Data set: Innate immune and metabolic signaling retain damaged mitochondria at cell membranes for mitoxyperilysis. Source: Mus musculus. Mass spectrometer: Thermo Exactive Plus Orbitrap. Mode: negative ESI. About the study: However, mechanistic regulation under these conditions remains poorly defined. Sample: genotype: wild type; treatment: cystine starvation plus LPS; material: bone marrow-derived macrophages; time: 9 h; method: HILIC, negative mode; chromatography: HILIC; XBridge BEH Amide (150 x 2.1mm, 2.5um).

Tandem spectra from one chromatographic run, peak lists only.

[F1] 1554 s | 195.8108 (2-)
strong (>30%): 160.842 195.811

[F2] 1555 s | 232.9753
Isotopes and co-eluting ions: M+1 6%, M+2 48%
strong (>30%): 59.013
medium (5-30%): 188.986

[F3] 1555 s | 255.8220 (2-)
strong (>30%): 219.846

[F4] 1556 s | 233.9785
strong (>30%): 59.013 60.017
medium (5-30%): 189.989

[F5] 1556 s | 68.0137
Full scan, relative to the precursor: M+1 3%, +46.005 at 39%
strong (>30%): 50.003 68.014
weak (<5%): 65.998

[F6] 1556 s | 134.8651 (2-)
strong (>30%): 134.865
weak (<5%): 91.633 107.050

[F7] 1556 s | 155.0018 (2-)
strong (>30%): 59.013 72.993 91.634 100.070 119.217 123.650 137.061 145.383 157.072 161.706

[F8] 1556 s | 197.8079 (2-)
strong (>30%): 160.842 162.839 197.808

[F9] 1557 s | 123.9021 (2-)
strong (>30%): 123.902
weak (<5%): 51.382 61.921 73.690 78.770 87.640 108.758 114.150 116.396 116.975

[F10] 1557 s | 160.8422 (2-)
strong (>30%): 160.842
weak (<5%): 160.893 160.914

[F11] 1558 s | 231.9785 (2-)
strong (>30%): 59.013
medium (5-30%): 187.989

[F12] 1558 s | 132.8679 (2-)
strong (>30%): 132.868
medium (5-30%): 71.013 115.004
weak (<5%): 59.013 72.993 89.024

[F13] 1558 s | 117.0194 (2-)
strong (>30%): 73.029
medium (5-30%): 59.013 99.009 117.019

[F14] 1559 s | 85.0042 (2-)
strong (>30%): 85.004
medium (5-30%): 57.993
weak (<5%): 60.245 62.080 71.984 74.817 77.004 80.381 94.813 96.676

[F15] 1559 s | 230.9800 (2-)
strong (>30%): 59.013
medium (5-30%): 186.990

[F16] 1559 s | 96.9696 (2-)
strong (>30%): 78.959
medium (5-30%): 96.970

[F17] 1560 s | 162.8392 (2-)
strong (>30%): 162.839
weak (<5%): 162.894

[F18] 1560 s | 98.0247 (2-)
strong (>30%): 98.025
weak (<5%): 61.380 68.041 69.661 70.029 70.140 73.133 83.332 91.633 104.606

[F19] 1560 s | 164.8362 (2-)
strong (>30%): 164.836
weak (<5%): 118.899 122.894

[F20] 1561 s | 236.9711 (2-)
strong (>30%): 59.013
medium (5-30%): 133.968 177.958

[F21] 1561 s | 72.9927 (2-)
strong (>30%): 72.993
weak (<5%): 53.452 56.387 60.141 62.560 66.428

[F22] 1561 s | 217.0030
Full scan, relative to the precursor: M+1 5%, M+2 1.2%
strong (>30%): 59.013 174.993
medium (5-30%): 217.003

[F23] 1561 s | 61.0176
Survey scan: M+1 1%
strong (>30%): 61.018
medium (5-30%): 60.988
weak (<5%): 60.993

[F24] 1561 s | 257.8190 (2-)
strong (>30%): 219.845 221.843

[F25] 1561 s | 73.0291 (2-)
strong (>30%): 73.029
weak (<5%): 50.096 57.876 62.049 86.809 87.274

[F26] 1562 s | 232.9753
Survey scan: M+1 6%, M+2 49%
strong (>30%): 59.013
medium (5-30%): 188.986

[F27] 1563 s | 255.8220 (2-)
strong (>30%): 219.846

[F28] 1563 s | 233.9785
strong (>30%): 59.013 60.017
medium (5-30%): 189.989

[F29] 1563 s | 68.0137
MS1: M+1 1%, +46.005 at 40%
strong (>30%): 50.003 68.014
weak (<5%): 65.998

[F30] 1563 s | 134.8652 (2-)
strong (>30%): 134.865
weak (<5%): 135.045

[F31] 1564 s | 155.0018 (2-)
strong (>30%): 91.631 91.634
medium (5-30%): 59.013 61.533 72.796 79.807 84.192 96.970 99.773 157.924

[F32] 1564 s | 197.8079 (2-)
strong (>30%): 160.842 162.839 197.808

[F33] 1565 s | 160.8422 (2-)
strong (>30%): 160.842
weak (<5%): 160.893 160.914

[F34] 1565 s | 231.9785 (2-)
strong (>30%): 59.013
medium (5-30%): 187.989

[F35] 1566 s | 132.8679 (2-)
strong (>30%): 132.868
medium (5-30%): 71.013 115.004
weak (<5%): 72.993 75.008 76.970 91.634

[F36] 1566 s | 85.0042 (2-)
strong (>30%): 85.004
medium (5-30%): 57.993
weak (<5%): 57.722 67.958 69.276 71.517 92.374 98.158 102.562

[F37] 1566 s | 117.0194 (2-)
strong (>30%): 73.029
medium (5-30%): 99.009 117.019
weak (<5%): 59.013

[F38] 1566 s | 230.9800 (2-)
strong (>30%): 59.013
medium (5-30%): 186.990

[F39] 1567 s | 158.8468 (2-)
strong (>30%): 158.847
medium (5-30%): 97.066
weak (<5%): 59.013 83.050 95.773 115.077 116.928 123.902 141.056 143.890

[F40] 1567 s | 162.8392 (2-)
strong (>30%): 162.839
weak (<5%): 162.893

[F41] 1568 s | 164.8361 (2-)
strong (>30%): 164.836
weak (<5%): 118.899

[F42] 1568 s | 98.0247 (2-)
strong (>30%): 98.025
weak (<5%): 60.341 64.867 65.720 67.014 71.013 71.269 71.595 79.557 87.667

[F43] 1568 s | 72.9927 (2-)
strong (>30%): 72.993
weak (<5%): 54.524 55.829 63.453 66.658 70.532 70.879 74.827 74.999 88.119

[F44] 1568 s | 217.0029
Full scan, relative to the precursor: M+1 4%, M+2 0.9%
strong (>30%): 59.013 174.993
medium (5-30%): 217.003

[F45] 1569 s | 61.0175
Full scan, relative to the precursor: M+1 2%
strong (>30%): 61.018
medium (5-30%): 60.988
weak (<5%): 60.993

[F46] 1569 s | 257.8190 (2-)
strong (>30%): 219.846 221.843

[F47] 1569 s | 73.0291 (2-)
strong (>30%): 73.029
weak (<5%): 52.780 52.853 59.852 60.456 64.442 66.366 79.024

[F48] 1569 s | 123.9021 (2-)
strong (>30%): 123.902
weak (<5%): 55.655 60.805 62.790 80.276 94.030 96.045 110.235

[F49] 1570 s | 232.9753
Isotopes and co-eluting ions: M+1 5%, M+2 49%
strong (>30%): 59.013
medium (5-30%): 188.986

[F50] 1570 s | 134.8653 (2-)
strong (>30%): 134.865
weak (<5%): 91.633 107.050

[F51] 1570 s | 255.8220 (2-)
strong (>30%): 219.846

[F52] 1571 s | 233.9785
strong (>30%): 59.013 60.017
medium (5-30%): 189.989

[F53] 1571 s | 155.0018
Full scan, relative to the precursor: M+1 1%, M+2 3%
strong (>30%): 57.034 64.912 69.034 72.993 98.025 111.081 119.979 137.035 137.061 139.892

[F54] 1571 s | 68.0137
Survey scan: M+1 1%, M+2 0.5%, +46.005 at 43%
strong (>30%): 50.003 68.014
weak (<5%): 65.998

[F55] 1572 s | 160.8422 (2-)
strong (>30%): 160.842
weak (<5%): 160.893 160.915

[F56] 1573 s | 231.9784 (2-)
strong (>30%): 59.013
medium (5-30%): 187.989

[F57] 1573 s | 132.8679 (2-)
strong (>30%): 132.868
medium (5-30%): 71.013 115.004
weak (<5%): 59.013 72.993 75.008 89.024

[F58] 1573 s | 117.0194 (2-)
strong (>30%): 73.029 117.019
medium (5-30%): 59.013 99.009

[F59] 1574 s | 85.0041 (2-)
strong (>30%): 85.004
medium (5-30%): 57.993
weak (<5%): 56.811 62.998 72.260 74.259 74.642 92.280 101.188 103.533

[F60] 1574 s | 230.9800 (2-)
strong (>30%): 59.013
medium (5-30%): 186.990

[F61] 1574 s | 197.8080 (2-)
strong (>30%): 160.842 162.839 197.808

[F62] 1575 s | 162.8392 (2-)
strong (>30%): 162.839
weak (<5%): 162.893

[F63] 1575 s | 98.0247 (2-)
strong (>30%): 98.025
weak (<5%): 51.124 58.907 72.332 74.277 89.577 91.827 93.924 103.714 107.876

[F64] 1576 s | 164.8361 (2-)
strong (>30%): 164.836
weak (<5%): 118.899 122.894

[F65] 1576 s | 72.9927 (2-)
strong (>30%): 72.993
weak (<5%): 54.191 63.313 65.508 67.105 75.615 77.525 89.720

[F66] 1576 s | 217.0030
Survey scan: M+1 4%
strong (>30%): 59.013 174.993
medium (5-30%): 217.003

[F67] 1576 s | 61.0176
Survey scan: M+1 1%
strong (>30%): 61.018
medium (5-30%): 60.988
weak (<5%): 60.993

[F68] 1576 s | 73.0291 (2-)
strong (>30%): 73.029
weak (<5%): 50.266 52.841 58.888 64.924

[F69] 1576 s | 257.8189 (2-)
strong (>30%): 219.846 221.842

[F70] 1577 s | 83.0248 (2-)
strong (>30%): 83.025
medium (5-30%): 65.014 68.001
weak (<5%): 52.723 55.686 60.500 76.157 84.592 86.008 94.669

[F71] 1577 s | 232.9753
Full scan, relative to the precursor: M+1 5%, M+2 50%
strong (>30%): 59.013
medium (5-30%): 188.986

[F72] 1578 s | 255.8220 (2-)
strong (>30%): 219.846

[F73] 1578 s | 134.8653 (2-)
strong (>30%): 134.865
weak (<5%): 134.975 135.045 135.050

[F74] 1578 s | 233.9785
strong (>30%): 59.013 60.017
medium (5-30%): 189.989

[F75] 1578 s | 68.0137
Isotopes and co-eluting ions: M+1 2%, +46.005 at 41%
strong (>30%): 50.003 68.014

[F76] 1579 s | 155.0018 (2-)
strong (>30%): 139.892
medium (5-30%): 59.013 60.638 68.180 91.739 96.969 117.427 137.031 153.471

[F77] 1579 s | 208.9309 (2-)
strong (>30%): 59.013 164.931 164.941 166.911 184.921 226.932
medium (5-30%): 120.951 149.918 182.941 208.931

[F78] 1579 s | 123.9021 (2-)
strong (>30%): 123.902
weak (<5%): 69.321 69.550 72.595 80.050 88.885 96.461 100.996 102.513 120.648

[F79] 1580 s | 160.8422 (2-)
strong (>30%): 160.842
weak (<5%): 160.893 160.914

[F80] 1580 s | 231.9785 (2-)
strong (>30%): 59.013
medium (5-30%): 187.989

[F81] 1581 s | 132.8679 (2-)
strong (>30%): 132.868
medium (5-30%): 71.013 115.004
weak (<5%): 72.993 75.008 89.024

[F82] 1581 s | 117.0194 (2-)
strong (>30%): 73.029
medium (5-30%): 99.009 117.019
weak (<5%): 59.013

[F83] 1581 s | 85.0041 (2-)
strong (>30%): 85.004
medium (5-30%): 57.993
weak (<5%): 53.717 55.032 64.654 72.521 74.457 75.782 101.908 102.354

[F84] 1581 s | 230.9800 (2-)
strong (>30%): 59.013
medium (5-30%): 186.991

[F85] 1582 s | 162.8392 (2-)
strong (>30%): 162.839
weak (<5%): 162.894

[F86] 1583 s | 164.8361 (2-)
strong (>30%): 164.836
weak (<5%): 118.899

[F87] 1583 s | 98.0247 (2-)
strong (>30%): 98.025
weak (<5%): 57.842 57.851 63.027 76.787 77.456 78.403 79.789 80.272 118.696

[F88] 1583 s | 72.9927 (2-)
strong (>30%): 72.993
weak (<5%): 70.132 75.452 78.142 83.644

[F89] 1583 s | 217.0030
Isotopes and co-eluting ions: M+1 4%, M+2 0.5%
strong (>30%): 59.013 174.993
medium (5-30%): 217.003

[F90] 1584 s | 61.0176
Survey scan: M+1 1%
strong (>30%): 61.018
medium (5-30%): 60.988
weak (<5%): 60.993

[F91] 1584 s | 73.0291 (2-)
strong (>30%): 73.029
weak (<5%): 51.777 52.594 53.831 67.635 69.837 77.731 80.496 85.387 86.254

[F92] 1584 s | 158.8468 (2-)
strong (>30%): 158.847
weak (<5%): 59.013 73.098 81.034 83.050 97.066 115.077 123.902 143.702 143.890

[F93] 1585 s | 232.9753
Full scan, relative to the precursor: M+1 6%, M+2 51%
strong (>30%): 59.013
medium (5-30%): 188.986

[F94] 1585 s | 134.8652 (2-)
strong (>30%): 134.865
weak (<5%): 135.045 135.051

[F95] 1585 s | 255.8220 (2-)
strong (>30%): 219.846

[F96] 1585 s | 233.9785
strong (>30%): 59.013 60.017
medium (5-30%): 189.989

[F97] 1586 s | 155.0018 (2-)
strong (>30%): 91.633 139.892
medium (5-30%): 59.013 67.166 77.363 94.823 111.045 111.081 113.061 137.061

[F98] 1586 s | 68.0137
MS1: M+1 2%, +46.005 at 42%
strong (>30%): 50.003 68.014
weak (<5%): 65.998

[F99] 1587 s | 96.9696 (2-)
strong (>30%): 78.959
medium (5-30%): 96.970

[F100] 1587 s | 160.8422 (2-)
strong (>30%): 160.842
weak (<5%): 145.891

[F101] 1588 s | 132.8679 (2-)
strong (>30%): 132.868
medium (5-30%): 71.013 115.004
weak (<5%): 59.013 72.993 75.008 89.024

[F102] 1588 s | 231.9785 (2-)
strong (>30%): 59.013
medium (5-30%): 187.989

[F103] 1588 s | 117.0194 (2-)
strong (>30%): 73.029 117.019
medium (5-30%): 59.013 99.009

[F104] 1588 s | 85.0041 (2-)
strong (>30%): 85.004
medium (5-30%): 57.993
weak (<5%): 58.349 59.721 64.337 68.418 93.409 96.729 103.375 103.846

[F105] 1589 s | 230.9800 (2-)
strong (>30%): 59.013
medium (5-30%): 186.991

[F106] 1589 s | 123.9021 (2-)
strong (>30%): 123.902
weak (<5%): 64.178 87.144 92.423 98.934 104.037 110.695 112.568 126.020 131.116

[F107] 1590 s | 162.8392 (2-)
strong (>30%): 162.839
weak (<5%): 162.894

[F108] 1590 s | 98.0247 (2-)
strong (>30%): 98.025
weak (<5%): 51.562 63.932 70.029 74.649 74.758 77.631 84.682 91.632

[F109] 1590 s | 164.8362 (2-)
strong (>30%): 164.836
weak (<5%): 118.899

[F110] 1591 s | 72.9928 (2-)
strong (>30%): 72.993
weak (<5%): 56.226 57.848 59.452 60.796 61.898 85.504

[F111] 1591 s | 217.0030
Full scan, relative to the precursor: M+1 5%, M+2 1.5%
strong (>30%): 59.013 174.993
medium (5-30%): 217.003

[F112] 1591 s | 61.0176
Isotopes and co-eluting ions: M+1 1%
strong (>30%): 61.018
medium (5-30%): 60.988
weak (<5%): 60.993

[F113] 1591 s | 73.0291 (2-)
strong (>30%): 73.029
weak (<5%): 50.089 50.136 51.219 53.884 60.600 64.618 71.352 79.413 80.164

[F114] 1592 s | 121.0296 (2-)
strong (>30%): 121.030
weak (<5%): 61.106 79.452 80.468 93.035 97.999 104.237 110.751 122.809 132.320

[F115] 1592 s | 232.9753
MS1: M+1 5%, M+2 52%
strong (>30%): 59.013
medium (5-30%): 188.986

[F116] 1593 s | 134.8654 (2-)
strong (>30%): 134.865
weak (<5%): 91.633

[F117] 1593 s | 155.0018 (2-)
strong (>30%): 50.882 104.494 104.716 111.081 113.572 119.744 121.244 124.394 135.494 139.892

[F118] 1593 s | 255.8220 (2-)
strong (>30%): 219.846
